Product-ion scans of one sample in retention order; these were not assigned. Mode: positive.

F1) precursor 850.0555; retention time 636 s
183.9558: 6 / 285.2018: 7 / 425.3985: 6 / 598.5738: 6 / 650.5141: 6 / 655.9669: 6 / 675.9901: 12 / 693.9790: 6 / 700.6125: 6 / 732.1128: 5 / 807.8876: 7 / 808.0026: 100 / 846.1400: 6 / 850.0520: 46

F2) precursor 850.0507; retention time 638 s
87.0446: 12 / 158.9628: 6 / 184.8874: 7 / 190.9016: 8 / 191.9017: 7 / 227.9267: 11 / 289.2049: 7 / 564.0060: 8 / 613.9148: 10 / 675.9854: 15 / 807.9985: 100 / 808.9999: 11 / 810.0070: 8 / 850.0553: 18

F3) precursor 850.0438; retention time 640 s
284.7884: 8 / 313.2054: 6 / 385.2682: 6 / 543.9769: 6 / 563.9589: 12 / 675.9748: 9 / 695.9866: 6 / 756.0501: 8 / 783.2572: 7 / 807.9336: 9 / 808.0025: 100 / 808.9923: 17 / 809.9883: 10 / 814.0671: 6

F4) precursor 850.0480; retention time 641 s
115.0733: 8 / 233.1730: 8 / 256.9735: 7 / 264.0816: 9 / 523.9886: 11 / 563.9669: 7 / 627.2153: 8 / 675.9921: 12 / 694.0045: 8 / 807.8979: 10 / 807.9977: 100 / 808.9894: 13 / 809.9517: 9 / 850.0468: 24

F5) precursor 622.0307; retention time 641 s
136.9831: 7 / 167.9370: 6 / 215.9185: 7 / 269.9387: 9 / 411.1690: 8 / 425.8924: 7 / 501.9066: 9 / 530.7090: 8 / 532.9528: 7 / 556.6483: 8 / 619.3579: 8 / 619.4366: 9 / 620.3829: 11 / 622.0258: 100

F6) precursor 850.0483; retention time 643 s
246.9174: 6 / 299.9225: 7 / 334.7453: 9 / 437.1854: 7 / 451.9555: 9 / 466.7526: 7 / 543.9572: 7 / 559.6556: 6 / 563.9702: 7 / 632.6010: 7 / 675.9902: 11 / 808.0007: 100 / 808.9894: 29 / 850.0453: 13

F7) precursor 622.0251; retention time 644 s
123.1077: 7 / 140.9620: 9 / 209.9736: 8 / 229.8634: 8 / 231.8983: 8 / 331.9478: 12 / 433.9811: 8 / 444.7770: 8 / 489.9391: 10 / 540.0073: 12 / 576.6896: 8 / 619.3540: 10 / 619.4280: 12 / 622.0311: 100

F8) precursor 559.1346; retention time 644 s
80.9467: 5 / 83.0225: 5 / 134.9755: 6 / 156.9787: 5 / 259.2511: 5 / 269.0036: 6 / 335.1564: 5 / 373.0960: 9 / 472.4911: 5 / 492.6767: 6 / 494.9947: 6 / 503.8383: 6 / 514.8165: 5 / 559.1332: 100

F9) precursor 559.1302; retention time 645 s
83.0210: 4 / 225.0395: 3 / 249.1150: 3 / 301.2219: 5 / 376.0717: 3 / 419.1057: 3 / 427.7750: 3 / 488.0659: 3 / 508.5890: 3 / 534.0533: 3 / 542.4966: 4 / 547.8097: 5 / 557.3744: 3 / 559.1320: 100

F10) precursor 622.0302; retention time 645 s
130.9999: 12 / 175.1342: 26 / 271.9952: 12 / 308.8878: 13 / 332.9204: 14 / 373.9782: 21 / 403.9424: 12 / 475.9895: 13 / 554.6110: 18 / 578.7202: 13 / 619.3329: 22 / 619.4628: 26 / 620.3608: 14 / 622.0361: 100

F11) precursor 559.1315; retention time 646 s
81.0323: 3 / 151.0191: 3 / 224.0694: 4 / 357.0527: 3 / 371.1001: 2 / 373.1064: 4 / 384.7354: 2 / 385.0148: 2 / 386.3009: 3 / 466.7194: 2 / 503.9725: 3 / 516.7621: 2 / 516.9338: 2 / 559.1294: 100

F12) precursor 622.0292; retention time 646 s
185.0341: 13 / 227.1022: 9 / 269.9822: 10 / 349.9619: 17 / 392.8397: 10 / 393.9442: 12 / 455.9853: 19 / 488.3529: 11 / 492.8509: 14 / 539.8690: 12 / 540.0106: 14 / 619.3680: 33 / 620.3628: 17 / 622.0272: 100

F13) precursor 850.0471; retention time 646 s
111.0198: 10 / 142.9351: 10 / 175.9948: 11 / 194.0012: 12 / 430.7282: 10 / 471.9515: 11 / 583.9764: 12 / 635.9626: 11 / 675.9835: 29 / 676.0880: 12 / 808.0031: 100 / 808.9001: 12 / 809.0066: 17 / 850.0513: 49

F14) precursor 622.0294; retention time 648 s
117.0892: 22 / 175.1299: 13 / 291.2183: 12 / 292.9355: 13 / 320.2459: 10 / 344.7732: 11 / 370.7173: 10 / 527.8486: 10 / 540.0106: 34 / 558.6878: 14 / 572.6613: 12 / 586.6707: 16 / 619.3537: 12 / 622.0290: 100

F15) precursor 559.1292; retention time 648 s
359.0253: 9 / 361.0047: 12 / 372.1115: 10 / 378.7423: 11 / 427.4817: 9 / 436.6776: 9 / 441.1175: 11 / 472.7490: 9 / 515.2529: 9 / 516.7435: 10 / 553.6902: 10 / 556.5414: 13 / 557.3846: 10 / 559.1315: 100

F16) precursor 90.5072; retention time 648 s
79.5234: 18 / 88.0029: 100 / 88.0270: 16 / 89.0039: 21

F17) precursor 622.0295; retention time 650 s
162.9074: 17 / 175.1342: 12 / 212.9192: 12 / 233.1724: 13 / 270.1446: 11 / 289.9334: 11 / 291.2194: 16 / 337.1074: 13 / 477.9835: 21 / 507.7283: 16 / 558.0173: 12 / 559.6976: 11 / 619.3772: 23 / 622.0294: 100

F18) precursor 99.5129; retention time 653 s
87.0035: 16 / 88.0071: 100 / 89.0033: 83 / 96.0120: 38 / 97.0089: 98 / 98.0050: 38

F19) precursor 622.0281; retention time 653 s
186.9640: 9 / 232.9234: 8 / 289.9411: 8 / 324.0254: 8 / 324.3857: 14 / 338.7578: 9 / 351.2323: 8 / 393.9780: 12 / 413.9823: 9 / 428.7629: 9 / 520.8419: 10 / 533.2789: 9 / 619.3968: 14 / 622.0295: 100

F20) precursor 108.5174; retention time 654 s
97.0104: 44 / 98.0137: 100 / 101.1216: 12 / 104.9428: 26 / 106.0120: 20 / 106.0948: 8

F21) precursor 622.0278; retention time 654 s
83.0138: 9 / 117.0888: 10 / 212.8792: 13 / 272.9392: 9 / 347.8504: 9 / 352.8399: 9 / 370.8047: 8 / 393.9749: 17 / 409.6855: 12 / 414.9758: 9 / 475.4749: 8 / 505.8102: 11 / 619.3602: 22 / 622.0295: 100

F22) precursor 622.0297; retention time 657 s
163.0601: 10 / 171.0103: 19 / 214.9841: 12 / 245.9409: 22 / 457.9331: 13 / 476.0013: 13 / 477.0239: 11 / 478.6831: 10 / 532.9175: 11 / 536.7155: 14 / 538.0083: 12 / 619.3639: 42 / 619.4060: 13 / 622.0261: 100

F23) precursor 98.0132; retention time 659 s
87.0055: 100 / 98.0131: 38

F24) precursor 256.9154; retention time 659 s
83.0154: 50 / 83.0865: 100 / 97.1014: 50 / 117.9547: 43 / 204.8546: 50 / 209.0561: 79 / 212.0615: 45 / 223.8777: 83 / 224.1137: 50 / 230.8846: 62 / 242.1558: 83 / 251.9202: 50 / 254.9222: 52 / 254.9740: 45

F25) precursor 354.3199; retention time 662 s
75.0216: 10 / 95.0156: 15 / 100.0649: 8 / 131.0929: 10 / 136.0848: 7 / 145.0944: 8 / 157.9719: 8 / 184.0758: 11 / 310.3173: 8 / 331.3029: 100 / 332.3015: 9 / 333.3019: 10 / 349.3105: 13 / 354.3154: 66

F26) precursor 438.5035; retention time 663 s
91.9650: 4 / 157.8977: 8 / 184.0754: 6 / 184.8905: 12 / 262.9260: 5 / 270.9221: 7 / 282.8993: 5 / 288.8108: 4 / 297.9438: 8 / 362.8678: 4 / 373.8119: 9 / 385.1903: 6 / 422.4377: 5 / 438.5028: 100

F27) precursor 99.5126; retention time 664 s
74.9394: 5 / 88.0033: 23 / 92.9462: 18 / 94.9429: 6 / 96.0127: 11 / 96.0556: 7 / 97.0111: 100 / 98.0074: 22

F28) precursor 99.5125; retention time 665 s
78.9987: 10 / 88.0044: 23 / 97.0097: 100 / 97.9928: 21 / 98.0096: 19

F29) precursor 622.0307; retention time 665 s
82.9432: 10 / 233.1739: 10 / 248.9619: 7 / 285.9587: 10 / 290.9202: 7 / 393.9755: 9 / 433.7951: 10 / 488.7114: 8 / 535.0313: 8 / 546.0800: 10 / 557.5917: 9 / 558.0253: 17 / 619.3755: 18 / 622.0244: 100

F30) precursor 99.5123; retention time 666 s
74.9368: 6 / 87.0020: 8 / 88.0039: 27 / 97.0103: 100 / 98.0058: 27

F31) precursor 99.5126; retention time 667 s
74.9370: 9 / 79.0007: 10 / 86.9243: 9 / 88.0050: 9 / 88.0165: 12 / 97.0110: 100 / 97.9458: 9 / 98.0090: 26

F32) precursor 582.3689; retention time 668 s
87.0442: 5 / 139.0743: 4 / 190.9046: 7 / 200.1242: 4 / 258.1671: 9 / 287.1850: 4 / 429.2922: 4 / 545.0862: 4 / 557.3862: 4 / 559.3409: 4 / 561.5206: 4 / 579.8819: 18 / 580.3964: 7 / 582.3637: 100

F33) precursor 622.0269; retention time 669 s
167.9344: 9 / 232.9214: 14 / 235.1786: 11 / 243.9415: 12 / 319.2507: 9 / 361.2231: 10 / 393.9821: 12 / 534.7591: 11 / 551.5100: 12 / 583.8765: 10 / 619.3709: 19 / 619.4078: 11 / 620.3673: 15 / 622.0280: 100

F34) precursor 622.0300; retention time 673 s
169.0136: 10 / 184.8892: 11 / 185.9505: 9 / 272.9524: 10 / 284.7891: 10 / 346.8021: 10 / 351.9638: 12 / 446.7120: 10 / 464.7429: 13 / 477.9880: 10 / 559.6890: 10 / 570.8293: 11 / 619.3657: 30 / 622.0276: 100

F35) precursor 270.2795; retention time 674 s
98.9832: 6 / 111.1196: 6 / 134.9696: 4 / 156.9674: 5 / 162.0207: 5 / 163.1451: 12 / 203.1421: 11 / 251.1205: 10 / 251.9012: 6 / 254.8949: 4 / 270.2780: 100

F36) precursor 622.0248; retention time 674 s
169.9583: 9 / 201.1100: 8 / 246.9893: 7 / 249.0168: 8 / 262.8931: 10 / 397.9715: 7 / 460.7261: 6 / 475.9898: 8 / 540.0289: 9 / 561.7559: 7 / 595.9088: 7 / 619.3635: 28 / 620.4234: 10 / 622.0298: 100

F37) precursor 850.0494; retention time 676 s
175.1360: 6 / 175.9857: 9 / 254.9752: 5 / 351.2700: 7 / 451.9612: 6 / 468.0348: 6 / 543.9655: 9 / 609.0616: 7 / 675.9759: 22 / 807.8985: 7 / 808.0026: 100 / 808.9949: 23 / 835.4413: 6 / 850.0538: 30

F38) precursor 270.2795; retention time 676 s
97.0636: 5 / 223.1349: 11 / 224.1657: 5 / 229.2311: 5 / 230.2500: 7 / 231.8800: 5 / 267.0483: 6 / 270.2802: 100

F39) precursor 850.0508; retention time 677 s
182.9644: 7 / 246.9100: 7 / 273.7902: 8 / 307.9830: 7 / 317.9453: 10 / 319.9518: 7 / 435.0137: 7 / 675.9766: 17 / 691.3547: 8 / 718.4141: 7 / 807.9948: 100 / 809.0066: 28 / 810.0204: 7 / 850.0436: 25

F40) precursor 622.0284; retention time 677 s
117.9551: 11 / 233.1765: 13 / 249.9318: 12 / 305.8695: 13 / 311.9542: 11 / 329.9502: 13 / 332.2115: 14 / 337.0981: 12 / 455.9593: 12 / 539.6340: 11 / 605.6951: 15 / 619.3853: 26 / 619.8832: 14 / 622.0277: 100

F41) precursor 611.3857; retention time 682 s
81.0323: 4 / 87.0435: 6 / 117.0937: 3 / 200.1096: 2 / 233.1762: 2 / 255.8279: 2 / 258.1646: 4 / 324.0811: 2 / 389.2503: 2 / 406.8584: 2 / 589.3799: 3 / 608.9138: 15 / 609.4171: 8 / 611.3863: 100

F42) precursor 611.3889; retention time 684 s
87.0432: 8 / 175.0385: 5 / 175.1324: 5 / 183.0764: 4 / 200.1176: 5 / 207.0268: 4 / 229.1373: 4 / 284.8147: 6 / 316.7158: 4 / 445.2282: 4 / 588.3912: 7 / 608.9189: 15 / 609.4200: 6 / 611.3911: 100

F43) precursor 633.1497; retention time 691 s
223.0641: 7 / 224.0578: 5 / 225.0634: 4 / 270.9766: 4 / 285.0161: 6 / 298.1038: 4 / 299.0732: 5 / 300.0658: 4 / 356.0705: 6 / 357.0674: 5 / 373.0951: 11 / 447.1204: 6 / 631.5525: 4 / 633.1512: 100

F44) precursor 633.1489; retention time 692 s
87.0429: 7 / 224.0614: 4 / 225.0460: 7 / 229.1429: 3 / 299.0594: 5 / 300.0641: 3 / 301.0607: 3 / 355.0813: 3 / 357.0681: 12 / 371.1011: 5 / 372.0883: 4 / 373.0981: 6 / 431.0875: 3 / 633.1487: 100

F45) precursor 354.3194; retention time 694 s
77.0015: 12 / 85.0491: 11 / 147.0856: 17 / 149.1011: 13 / 197.2283: 12 / 244.0841: 13 / 251.2194: 12 / 310.8126: 16 / 312.3207: 20 / 325.8272: 12 / 331.3023: 91 / 331.7771: 26 / 332.3050: 22 / 354.3186: 100

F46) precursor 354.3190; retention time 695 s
83.0849: 10 / 99.0621: 9 / 101.0420: 9 / 107.0529: 8 / 117.0729: 28 / 122.0750: 11 / 131.0901: 15 / 312.3276: 13 / 313.2881: 15 / 331.3028: 100 / 332.3035: 10 / 339.2615: 12 / 349.3093: 10 / 354.3192: 96

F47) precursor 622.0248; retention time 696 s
87.0428: 31 / 145.0865: 11 / 160.1118: 11 / 161.9861: 13 / 175.1260: 23 / 190.9836: 12 / 215.1631: 10 / 268.8545: 10 / 391.9849: 11 / 438.2569: 10 / 539.9992: 22 / 556.6276: 10 / 619.3751: 53 / 622.0310: 100

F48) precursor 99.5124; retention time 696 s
87.9738: 18 / 87.9994: 12 / 88.0235: 17 / 92.9534: 13 / 96.9835: 20 / 97.0107: 100

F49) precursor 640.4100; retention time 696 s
80.9476: 4 / 87.0428: 2 / 137.0076: 3 / 200.1189: 6 / 255.1581: 2 / 258.1631: 5 / 341.1958: 3 / 598.1331: 2 / 617.4079: 3 / 617.9134: 3 / 637.9330: 14 / 638.2885: 2 / 638.4270: 10 / 640.4082: 100

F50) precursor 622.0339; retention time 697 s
87.0416: 12 / 117.0891: 8 / 175.0329: 8 / 220.1860: 7 / 229.1492: 8 / 255.1544: 9 / 280.8360: 7 / 284.8127: 11 / 438.3053: 9 / 534.6879: 9 / 540.0090: 15 / 619.3819: 16 / 620.3728: 8 / 622.0296: 100

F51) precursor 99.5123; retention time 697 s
88.0052: 52 / 89.0004: 27 / 97.0097: 100

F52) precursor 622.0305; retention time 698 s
87.0451: 18 / 186.1227: 15 / 284.8120: 18 / 290.0063: 12 / 291.9444: 23 / 427.3394: 16 / 447.3246: 15 / 477.9846: 25 / 513.6754: 17 / 560.5839: 13 / 619.3218: 18 / 619.3632: 56 / 620.3795: 44 / 622.0356: 100

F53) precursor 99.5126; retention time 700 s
88.0052: 18 / 89.0038: 6 / 97.0089: 100 / 98.0097: 6

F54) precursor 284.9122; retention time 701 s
172.0891: 23 / 175.8806: 28 / 210.8859: 100 / 229.8857: 28 / 230.8965: 27 / 231.9060: 26 / 232.0330: 21 / 233.8973: 53 / 235.8971: 49 / 242.2823: 39 / 261.8940: 51 / 263.8897: 29 / 269.9271: 21 / 279.9062: 81

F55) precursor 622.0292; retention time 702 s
99.0792: 7 / 240.8012: 7 / 284.8127: 8 / 332.8337: 7 / 393.9690: 15 / 413.8956: 8 / 432.7532: 6 / 455.9861: 10 / 479.0068: 8 / 583.5333: 6 / 619.3698: 37 / 619.4104: 19 / 620.3682: 13 / 622.0277: 100

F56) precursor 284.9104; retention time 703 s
164.9360: 36 / 211.8855: 28 / 220.8808: 32 / 228.9023: 45 / 233.8941: 45 / 238.8839: 69 / 239.1118: 25 / 246.9041: 41 / 261.8953: 100 / 262.8960: 41 / 263.8892: 34 / 279.9049: 54 / 283.1582: 24 / 283.3027: 60

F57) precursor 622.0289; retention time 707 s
191.9611: 11 / 214.9940: 14 / 231.9830: 17 / 253.1958: 14 / 263.9495: 11 / 272.9354: 15 / 400.7521: 13 / 435.7403: 12 / 538.6487: 12 / 558.0289: 18 / 619.1664: 15 / 619.3651: 46 / 620.3674: 23 / 622.0344: 100

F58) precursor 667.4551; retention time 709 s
87.0446: 78 / 257.9131: 9 / 323.2821: 9 / 353.8917: 12 / 409.2580: 10 / 485.3040: 10 / 617.4114: 15 / 618.0042: 10 / 646.4351: 19 / 664.4716: 17 / 664.9835: 9 / 665.1102: 14 / 665.7823: 15 / 667.4500: 100

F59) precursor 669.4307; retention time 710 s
87.0456: 16 / 156.0957: 3 / 258.1629: 4 / 284.8106: 3 / 429.2852: 3 / 591.9185: 3 / 623.4963: 3 / 646.4363: 10 / 666.7605: 6 / 666.9506: 10 / 667.1042: 9 / 667.4566: 22 / 667.7756: 5 / 669.4291: 100

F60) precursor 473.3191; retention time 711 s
133.9859: 11 / 155.0269: 9 / 249.0677: 18 / 250.0719: 10 / 305.1424: 36 / 345.8513: 9 / 361.1932: 100 / 362.1948: 26 / 417.2530: 55 / 418.2594: 20 / 433.2944: 11 / 451.8543: 8 / 471.3268: 57 / 473.3143: 78

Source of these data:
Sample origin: Mus musculus
MS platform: Bruker impact HD (Q-TOF)
Material: urine
Time: embryonic day 17.5
Title: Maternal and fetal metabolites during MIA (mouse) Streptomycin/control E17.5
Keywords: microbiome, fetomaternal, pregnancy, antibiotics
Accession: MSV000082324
